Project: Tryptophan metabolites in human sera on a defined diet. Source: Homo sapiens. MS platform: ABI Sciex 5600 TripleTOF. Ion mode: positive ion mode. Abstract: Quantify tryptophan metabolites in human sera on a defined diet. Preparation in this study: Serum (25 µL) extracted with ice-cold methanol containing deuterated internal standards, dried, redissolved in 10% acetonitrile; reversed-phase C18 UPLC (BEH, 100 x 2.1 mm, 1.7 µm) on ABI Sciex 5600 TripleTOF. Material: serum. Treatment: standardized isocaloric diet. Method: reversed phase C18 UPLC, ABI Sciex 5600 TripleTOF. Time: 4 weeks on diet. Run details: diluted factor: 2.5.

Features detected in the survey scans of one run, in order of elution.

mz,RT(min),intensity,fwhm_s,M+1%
477.340,13.42,8.6e2,14,-
451.861,13.42,8.4e2,9,-
428.425,13.46,5.7e3,7,45
382.317,13.46,2.3e3,9,-
292.258,13.46,2.2e3,9,27
270.273,13.46,2.0e3,9,-
331.301,13.46,1.3e3,16,28
294.276,13.49,5.1e3,14,25
316.261,13.49,4.3e3,11,-
334.274,13.49,2.3e3,18,-
432.322,13.49,1.6e3,14,42
410.307,13.49,1.5e3,9,52
388.291,13.49,1.4e3,11,-
485.370,13.53,4.1e4,7,29
452.332,13.53,5.3e3,11,27
494.383,13.57,5.9e4,9,29
280.295,13.57,4.1e4,18,23
263.266,13.57,6.8e3,9,21
321.296,13.57,5.9e3,11,16
307.298,13.57,3.5e3,14,30
245.253,13.57,2.4e3,9,-
437.266,13.57,2.4e3,12,-
229.168,13.57,9.3e2,9,-
412.323,13.61,1.7e3,9,-
353.271,13.61,1.3e3,9,-
364.324,13.61,9.4e2,16,-
342.340,13.61,7.8e2,21,-
336.290,13.65,3.6e3,16,32
483.865,13.69,1.4e3,9,31
472.371,13.69,9.6e2,11,57
214.203,13.69,8.0e2,9,-
482.381,13.72,4.9e4,9,-
318.277,13.72,1.4e4,9,-
228.220,13.72,3.3e3,11,9
461.347,13.72,3.3e3,7,50
439.330,13.72,2.8e3,14,47
408.356,13.72,2.8e3,9,-
484.387,13.72,2.3e3,11,-
244.217,13.72,1.9e3,9,12
458.869,13.72,1.5e3,9,-
